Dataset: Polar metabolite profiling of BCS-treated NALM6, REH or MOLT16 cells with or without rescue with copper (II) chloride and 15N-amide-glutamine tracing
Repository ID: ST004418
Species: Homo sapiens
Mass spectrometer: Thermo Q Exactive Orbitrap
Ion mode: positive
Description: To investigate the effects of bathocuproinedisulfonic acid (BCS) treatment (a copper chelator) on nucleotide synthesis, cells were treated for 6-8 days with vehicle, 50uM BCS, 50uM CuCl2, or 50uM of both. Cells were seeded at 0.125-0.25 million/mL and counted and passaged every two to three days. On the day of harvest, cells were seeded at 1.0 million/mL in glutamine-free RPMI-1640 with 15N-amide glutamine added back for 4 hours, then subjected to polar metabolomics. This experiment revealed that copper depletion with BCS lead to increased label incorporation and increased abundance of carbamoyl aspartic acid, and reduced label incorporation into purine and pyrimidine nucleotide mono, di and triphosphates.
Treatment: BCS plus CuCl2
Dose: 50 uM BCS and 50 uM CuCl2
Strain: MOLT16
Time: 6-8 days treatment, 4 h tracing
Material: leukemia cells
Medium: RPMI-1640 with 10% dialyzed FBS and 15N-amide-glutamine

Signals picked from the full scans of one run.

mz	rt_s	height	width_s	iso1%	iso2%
249.024	759	1.0e5	17	-	-
328.074	759	9.6e4	14	-	-
403.059	759	8.5e4	15	-	-
258.109	761	9.6e4	9	-	-
392.081	761	8.7e4	20	-	-
189.160	762	6.0e5	18	9	-
232.043	762	8.7e4	23	-	-
120.066	766	7.4e5	98	-	-
424.101	766	2.9e5	14	17	-
464.940	766	2.0e5	17	-	-
239.139	766	2.0e5	434	15	-
234.077	766	1.7e5	24	-	-
483.973	766	1.4e5	17	-	-
259.938	766	1.3e5	18	-	-
256.263	766	1.3e5	113	-	-
362.036	766	1.0e5	15	-	-
402.086	767	2.7e5	21	12	-
407.042	767	2.7e5	32	16	-
333.092	767	2.4e5	15	-	-
345.049	767	2.1e5	18	21	-
304.023	767	1.9e5	20	20	18
284.991	767	1.8e5	18	-	-
320.000	767	1.2e5	20	-	-
507.110	767	9.0e4	39	-	-
480.098	769	3.8e5	18	21	-
463.071	769	1.3e5	18	-	-
321.044	769	1.1e5	27	-	-
485.054	770	2.0e5	17	23	-
115.087	772	3.0e5	18	-	-
369.248	772	1.7e5	24	22	-
397.087	772	9.7e4	23	-	-
334.076	773	2.7e5	15	-	-
446.094	781	1.5e5	17	-	-
184.944	781	1.2e5	32	-	-
511.092	781	8.7e4	24	-	-
162.962	782	2.7e5	29	-	-
180.972	782	1.3e5	23	-	-
223.020	782	8.8e4	21	-	-
253.103	784	2.8e5	27	12	-
339.054	787	1.2e5	15	-	-
562.992	790	1.7e5	18	-	-
598.068	790	8.3e4	14	-	-
545.967	791	6.8e5	18	29	20
586.993	791	3.7e5	18	30	18
563.976	791	2.4e5	20	29	26
567.945	791	1.9e5	20	27	19
988.527	791	8.8e4	15	-	-
605.005	791	8.5e4	18	-	-
380.081	793	7.8e5	15	12	-
345.044	793	4.8e5	15	15	-
386.071	793	1.2e5	17	-	-
317.049	793	1.1e5	14	-	-
401.010	794	4.4e5	17	14	-
407.019	794	1.4e5	17	-	-
152.057	796	1.5e5	78	-	-
369.052	797	3.1e5	14	17	-
286.055	797	8.4e4	17	-	-
373.036	799	1.1e5	17	-	-
513.120	799	8.4e4	15	-	-
161.129	800	3.3e5	21	9	-
144.102	800	1.6e5	23	-	-
368.081	800	1.1e5	20	-	-
542.088	802	2.2e5	15	20	-
443.094	805	9.3e4	37	-	-
366.065	808	8.4e5	17	13	-
331.028	808	1.4e5	17	-	-
371.021	810	4.8e5	17	15	-
348.055	810	1.7e5	18	-	-
393.003	810	1.3e5	15	-	-
474.085	814	1.4e5	57	-	-
621.149	820	1.0e5	26	27	-
172.982	820	9.6e4	25	-	-
234.982	823	2.3e5	15	-	-
188.176	827	8.4e4	104	-	-
347.071	831	4.3e5	17	18	-
258.060	834	1.6e5	14	-	-
710.074	834	1.3e5	34	-	-
247.165	834	1.2e5	47	-	-
369.053	834	1.1e5	17	-	-
407.053	834	8.8e4	15	-	-
360.032	836	9.0e5	12	15	6
367.133	836	7.8e5	12	15	-
304.065	836	6.7e5	14	12	-
366.039	836	6.4e5	14	12	-
665.128	836	4.7e5	11	26	-
276.070	836	2.6e5	14	-	-
194.045	836	2.2e5	14	-	-
388.022	836	2.1e5	14	-	-
286.055	836	2.0e5	12	-	-
385.072	836	1.2e5	14	40	-
382.014	836	9.5e4	15	-	-
212.056	837	1.6e5	14	-	-
710.217	837	1.1e5	64	-	-
246.181	839	7.8e5	18	11	-
709.931	839	1.7e5	28	-	-
476.196	839	9.7e4	12	-	-
468.182	839	9.1e4	12	-	-
84.081	840	1.4e5	21	-	-
709.787	840	9.4e4	26	-	-
154.124	842	2.3e5	20	-	-
